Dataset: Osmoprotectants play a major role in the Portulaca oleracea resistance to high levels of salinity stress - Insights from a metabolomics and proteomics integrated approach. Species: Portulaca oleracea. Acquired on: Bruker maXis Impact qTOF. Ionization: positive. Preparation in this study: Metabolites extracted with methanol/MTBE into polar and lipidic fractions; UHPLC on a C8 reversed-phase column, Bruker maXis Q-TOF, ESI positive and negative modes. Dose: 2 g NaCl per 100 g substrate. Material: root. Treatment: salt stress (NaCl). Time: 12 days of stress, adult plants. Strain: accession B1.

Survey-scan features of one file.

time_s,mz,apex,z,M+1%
423,272.1,6.5e3,-,-
430,283.2,5.6e3,-,-
432,314.1,3.9e3,-,-
441,420.2,2.8e3,-,-
444,270.1,4.7e3,-,-
444,508.2,2.7e3,-,-
445,431.1,2.9e3,-,-
445,409.1,6.2e3,1,33
449,213.1,4.4e3,-,-
452,106.1,1.9e4,-,-
452,191.1,8.0e3,-,-
452,350.1,2.0e5,1,16
452,699.2,1.6e4,1,43
452,160.0,1.4e4,-,-
452,174.1,1.4e4,1,17
452,333.1,8.1e3,1,27
452,372.1,4.6e3,-,-
452,192.0,1.3e4,1,16
453,388.1,3.3e3,-,-
456,318.1,2.6e4,1,18
467,195.1,1.1e4,-,-
467,177.1,5.0e3,-,-
467,379.1,5.9e3,-,-
470,149.0,5.9e3,-,-
475,103.1,2.8e3,-,-
498,382.1,5.2e3,-,-
501,391.1,4.2e3,-,-
502,223.1,3.6e3,-,-
502,195.1,2.9e3,-,-
519,252.1,4.6e3,-,-
519,206.1,7.5e3,1,22
525,654.3,3.6e3,-,-
526,600.3,3.9e3,1,39
527,249.1,4.5e3,-,-
528,267.1,8.1e3,1,17
530,506.2,3.4e3,-,-
534,220.1,2.8e3,-,-
535,219.1,1.1e4,-,-
535,237.1,8.9e3,1,20
535,545.2,3.2e3,-,-
538,391.1,3.5e3,-,-
544,312.1,8.9e3,-,-
551,514.2,7.7e3,1,29
552,219.1,3.6e3,-,-
552,323.1,7.5e3,1,30
560,480.2,3.0e3,-,-
602,219.1,3.1e3,-,-
607,438.1,5.1e3,1,41
618,314.1,3.9e3,-,-
671,418.2,5.6e3,1,30
683,173.2,3.2e3,-,-
695,226.2,1.5e4,1,17
711,102.1,3.7e3,-,-
729,142.0,3.5e3,-,-
753,250.2,2.9e3,-,-
754,211.2,2.8e3,-,-
755,228.2,6.0e3,-,-
755,193.2,4.2e3,-,-
755,84.1,9.9e3,-,-
756,96.0,5.1e3,-,-
759,98.5,4.1e3,-,-
766,158.2,3.8e3,-,-
777,256.3,3.1e3,-,-
783,114.0,2.8e3,-,-
784,87.0,9.9e3,-,-
787,318.3,2.8e3,-,-
793,118.1,1.1e4,-,-
794,193.0,1.7e4,-,-
794,211.0,1.0e4,-,-
795,345.1,2.8e3,-,-
804,194.1,2.7e3,-,-
814,304.3,2.8e3,-,-
816,193.0,1.2e4,-,-
817,211.0,7.6e3,-,-
820,256.3,3.0e3,-,-
827,288.3,4.3e3,-,-
831,118.1,1.1e4,-,-
833,118.1,9.3e3,-,-
839,118.1,1.0e4,-,-
840,451.2,4.0e3,-,-
841,167.1,3.0e3,-,-
844,118.1,9.6e3,-,-
846,118.1,1.0e4,-,-
850,118.1,1.0e4,-,-
851,285.3,3.6e3,-,-
851,118.1,1.1e4,-,-
851,396.1,4.4e3,-,-
851,479.1,4.3e3,-,-
851,240.1,3.7e3,-,-
851,193.0,3.2e3,-,-
852,376.1,3.2e3,-,-
852,456.1,3.1e3,-,-
852,305.1,1.6e5,1,17
852,284.3,1.2e4,-,-
852,361.1,3.3e3,-,-
853,323.1,3.3e4,1,22
853,345.1,4.8e3,1,27
853,719.2,4.4e3,1,51
853,438.1,3.1e3,-,-
853,461.1,5.0e3,1,32
853,394.1,9.2e3,-,-
854,538.0,4.2e3,1,43
855,175.1,2.8e3,-,-
855,354.3,4.8e3,1,28
855,359.2,3.2e3,-,-
857,118.1,1.1e4,-,-
863,98.0,9.5e3,-,-
865,111.0,4.2e3,-,-
868,451.2,3.5e3,-,-
869,99.5,1.5e4,-,-
869,79.0,3.3e3,-,-
869,144.0,3.3e3,-,-
874,118.1,1.1e4,-,-
874,116.0,3.1e3,-,-
874,338.3,1.1e4,-,-
874,100.5,6.6e3,-,-
876,106.0,7.4e3,-,-
876,339.3,3.3e3,-,-
876,97.0,2.3e4,-,-
877,109.5,6.2e3,-,-
877,233.9,3.0e3,-,-
877,263.9,2.8e3,-,-
878,284.9,3.0e3,-,-
878,256.9,2.9e3,-,-
880,89.0,7.0e3,-,-
881,88.0,1.5e4,-,-
881,108.5,1.4e4,-,-
881,284.3,3.0e3,-,-
882,243.9,5.7e3,-,-
882,149.0,4.6e3,-,-
884,261.9,5.2e3,-,-
884,245.9,2.8e3,-,-
887,118.1,9.8e3,-,-
887,84.1,4.2e3,-,-
887,149.0,3.8e3,-,-
889,107.0,3.4e3,-,-
890,395.2,2.9e3,-,-
892,335.3,3.0e3,-,-
893,284.3,2.7e3,-,-
894,118.1,8.5e3,-,-
895,124.1,3.2e3,-,-
896,118.1,9.5e3,-,-
897,124.1,3.1e3,-,-
897,167.0,4.4e3,-,-
898,118.1,7.9e3,-,-
899,329.2,5.2e3,-,-
900,124.1,3.3e3,-,-
900,307.2,4.3e3,-,-
903,124.1,4.9e3,-,-
903,149.0,6.7e4,-,-
903,118.1,6.5e3,-,-
903,220.0,3.1e3,-,-
904,316.1,3.2e3,-,-
904,223.1,2.9e3,-,-
905,279.2,8.7e3,1,29
905,149.0,1.0e5,1,8
905,301.1,7.3e4,1,17
905,317.1,8.2e3,1,27
905,579.3,4.2e3,-,-
905,205.1,3.0e4,1,13
906,124.1,4.6e3,-,-
908,124.1,4.2e3,-,-
909,273.2,2.8e3,-,-
911,124.1,5.1e3,-,-
911,118.1,6.8e3,-,-
913,124.1,4.8e3,-,-
914,118.1,6.0e3,-,-
915,282.3,3.2e3,-,-
915,228.2,7.2e3,-,-
916,383.3,5.5e3,1,32
917,722.5,4.2e3,-,-
918,683.4,3.9e3,1,51
919,678.5,6.7e3,1,46
919,371.3,3.1e3,-,-
919,295.2,5.8e3,-,-
919,327.2,4.2e3,-,-
920,639.4,5.5e3,1,39
920,317.3,3.0e3,-,-
920,634.5,1.0e4,1,54
920,522.6,4.2e3,-,-
920,262.2,4.6e3,-,-
920,611.4,2.8e3,-,-
921,590.4,1.1e4,1,40
921,595.4,5.8e3,1,35
921,315.2,1.5e4,1,24
921,339.3,9.1e3,-,-
922,371.3,3.4e3,-,-
922,546.4,1.1e4,-,-
923,547.4,6.9e3,-,-
923,551.4,6.8e3,-,-
923,507.3,9.3e3,1,39
923,502.4,7.5e3,1,41
924,419.3,1.3e4,1,29
924,463.3,1.0e4,1,32
924,458.3,5.6e3,1,41
924,397.3,4.2e3,-,-
924,441.3,3.0e3,-,-
924,375.3,1.1e4,1,28
925,227.1,4.4e3,-,-
926,425.2,1.1e4,1,32
926,441.2,3.0e3,-,-
927,254.2,8.5e3,-,-
929,124.1,9.9e3,-,-
929,158.2,3.0e3,-,-
929,270.3,4.9e3,-,-
929,550.6,4.1e3,-,-
933,102.1,8.9e3,-,-
936,149.0,6.8e3,-,-
936,637.9,2.9e3,-,-
937,329.2,1.6e4,1,25
937,219.1,4.4e3,-,-
937,635.5,3.1e3,-,-
937,102.1,9.3e3,-,-
938,345.1,2.7e3,-,-
938,111.1,3.0e3,-,-
939,547.4,3.3e3,-,-
939,309.2,3.0e3,-,-
941,280.3,3.0e3,-,-
941,635.5,2.9e3,-,-
942,650.4,3.5e3,1,49
942,251.0,4.9e3,-,-
943,87.0,3.4e3,-,-
943,606.4,3.9e3,1,48
945,385.3,4.8e3,-,-
945,600.5,3.6e3,1,43
945,567.3,3.6e3,1,47
945,562.3,3.5e3,-,-
946,556.4,4.4e3,1,42
946,570.5,6.9e3,-,-
946,523.3,4.2e3,1,42
946,357.2,3.3e3,-,-
946,479.2,3.1e3,-,-
947,385.3,1.8e4,-,-
947,512.4,6.7e3,1,37
947,517.4,3.0e3,-,-
948,570.5,6.9e3,1,44
948,468.4,6.8e3,1,45
948,473.3,6.6e3,1,30
948,547.4,3.7e3,-,-
948,429.3,1.3e4,1,32
948,424.4,4.3e3,1,43
949,341.3,3.7e4,1,23
949,297.2,1.4e4,1,23
949,357.2,5.1e3,1,28
949,275.3,4.3e3,-,-
949,385.3,2.3e4,1,26
949,319.3,1.7e4,1,21
949,363.3,1.5e4,1,27
949,407.3,6.3e3,1,27
949,380.3,3.3e3,-,-
950,151.1,3.0e3,-,-
950,507.9,2.7e3,-,-
950,570.5,6.1e3,-,-
950,355.3,1.1e4,-,-
951,102.1,1.0e4,-,-
951,421.4,3.1e3,-,-
952,658.5,4.2e3,1,49
953,355.3,1.1e4,-,-
953,619.4,3.1e3,-,-
954,614.5,6.6e3,1,41
954,575.4,4.2e3,1,43
955,570.5,8.6e3,-,-
956,102.1,1.0e4,-,-
956,527.4,4.3e3,-,-
956,488.4,2.7e3,-,-
956,273.1,6.8e3,-,-
957,531.4,4.6e3,-,-
957,526.4,1.0e4,-,-
957,421.3,3.9e3,-,-
957,400.3,3.8e3,-,-
957,482.4,8.7e3,1,38
958,377.3,8.4e3,-,-
958,487.4,8.3e3,-,-
958,394.4,2.9e3,-,-
958,443.3,1.4e4,1,33
959,355.3,1.7e4,1,21
959,102.1,9.7e3,-,-
960,399.3,1.4e4,-,-
960,333.3,5.8e3,1,27
960,577.4,3.7e3,-,-
960,438.4,5.7e3,-,-
961,102.1,1.1e4,-,-
962,598.5,3.1e3,-,-
962,554.4,2.8e3,-,-
963,579.9,3.7e3,-,-
965,195.1,4.2e3,-,-
966,722.5,2.7e3,-,-
966,217.1,2.8e3,-,-
968,421.4,3.5e3,-,-
972,256.3,6.4e3,1,28
973,88.1,3.7e3,-,-
974,102.1,1.1e4,-,-
974,284.3,3.1e3,-,-
975,693.5,3.4e3,-,-
975,413.3,2.7e3,-,-
976,425.3,5.5e3,1,32
977,696.0,2.9e3,-,-
978,369.3,5.3e3,-,-
978,311.3,3.2e3,-,-
980,194.1,3.2e3,-,-
980,265.3,3.2e3,-,-
981,282.3,3.6e4,1,21
982,102.1,1.1e4,-,-
985,270.3,3.2e3,-,-
985,398.3,2.7e3,-,-
986,371.2,4.1e3,-,-
987,413.3,4.6e3,-,-
987,375.3,3.0e3,-,-
988,397.3,9.3e3,-,-
991,393.3,2.5e4,-,-
992,102.1,1.1e4,-,-
994,394.3,8.5e3,1,20
995,409.3,7.2e3,1,26
995,371.3,5.7e3,-,-
995,457.4,3.7e3,1,33
1000,323.1,6.5e3,-,-
1001,305.1,8.0e3,1,22
1001,479.2,6.8e3,1,32
1001,495.2,6.0e3,-,-
1001,664.5,3.3e3,-,-
1005,102.1,1.1e4,-,-
1005,101.1,1.3e4,-,-
1005,667.5,2.9e3,-,-
1006,667.0,3.7e3,-,-
1007,608.9,3.4e3,1,51
1011,606.4,3.7e3,-,-
1011,606.9,2.9e3,-,-
1011,523.3,2.9e3,-,-
1015,102.1,1.1e4,-,-
1015,88.1,3.5e3,-,-
1016,457.4,4.5e3,-,-
1016,413.3,3.9e3,-,-
1016,347.3,3.0e3,-,-
1017,369.3,6.3e3,1,27
1020,130.2,3.2e3,-,-
1020,145.0,6.0e3,-,-
1022,325.3,1.7e4,-,-
1022,130.2,4.2e3,-,-
1022,261.1,2.8e3,-,-
1022,371.2,5.8e3,-,-
1022,522.6,2.9e3,-,-
1023,124.0,1.2e4,-,-
1023,159.0,7.1e3,-,-
1023,326.3,3.1e3,-,-
1023,217.1,2.7e3,-,-
1024,102.1,2.4e4,1,9
1024,134.0,4.6e3,-,-
1024,122.0,2.6e4,-,-
1024,227.0,1.4e4,-,-
1024,439.2,3.0e3,-,-
1024,91.0,1.0e4,-,-
1024,406.3,6.4e3,1,36
1024,378.9,4.4e3,-,-
1024,130.2,3.2e3,-,-
1024,362.9,2.8e3,-,-
1025,147.0,3.3e3,-,-
1025,256.3,3.5e3,-,-
1026,242.9,1.4e4,-,-
1026,338.3,3.4e3,-,-
1026,174.9,3.4e3,-,-
1026,462.9,3.3e3,-,-
1027,394.9,4.9e3,-,-
1027,325.3,3.5e3,-,-
1027,124.0,8.8e3,-,-
1027,368.4,3.1e3,-,-
1027,326.9,2.9e3,-,-
1028,422.3,6.1e3,1,32
1028,248.9,3.3e3,-,-
1028,410.8,3.9e3,-,-
1029,122.9,1.4e4,-,-
1029,190.9,5.4e3,-,-
1029,274.9,1.1e4,-,-
1029,522.6,4.1e3,1,45
1029,478.8,3.9e3,-,-
1030,264.8,3.5e3,-,-
1030,494.8,3.0e3,-,-
1030,258.9,1.4e4,-,-
1030,585.4,3.1e3,1,46
1030,289.0,3.0e3,-,-
1030,342.9,2.7e3,-,-
1031,178.1,1.7e4,1,14
1031,124.0,9.1e3,-,-
1032,387.1,4.9e3,-,-
1032,262.1,4.3e3,-,-
1032,403.1,2.8e3,-,-
1032,696.5,2.8e3,-,-
1033,118.0,2.6e4,1,12
1033,156.0,1.4e4,-,-
1033,284.3,1.0e4,1,23
1033,132.0,1.0e4,-,-
1033,194.1,7.1e3,-,-
1033,216.2,6.1e3,-,-
1033,140.1,6.0e3,-,-
1033,485.8,3.4e3,-,-
1033,124.1,3.3e3,-,-
1033,184.0,2.8e3,-,-
1033,124.0,1.1e4,-,-
1033,465.2,3.8e3,-,-
1033,513.8,3.1e3,-,-
1033,212.2,2.9e3,-,-
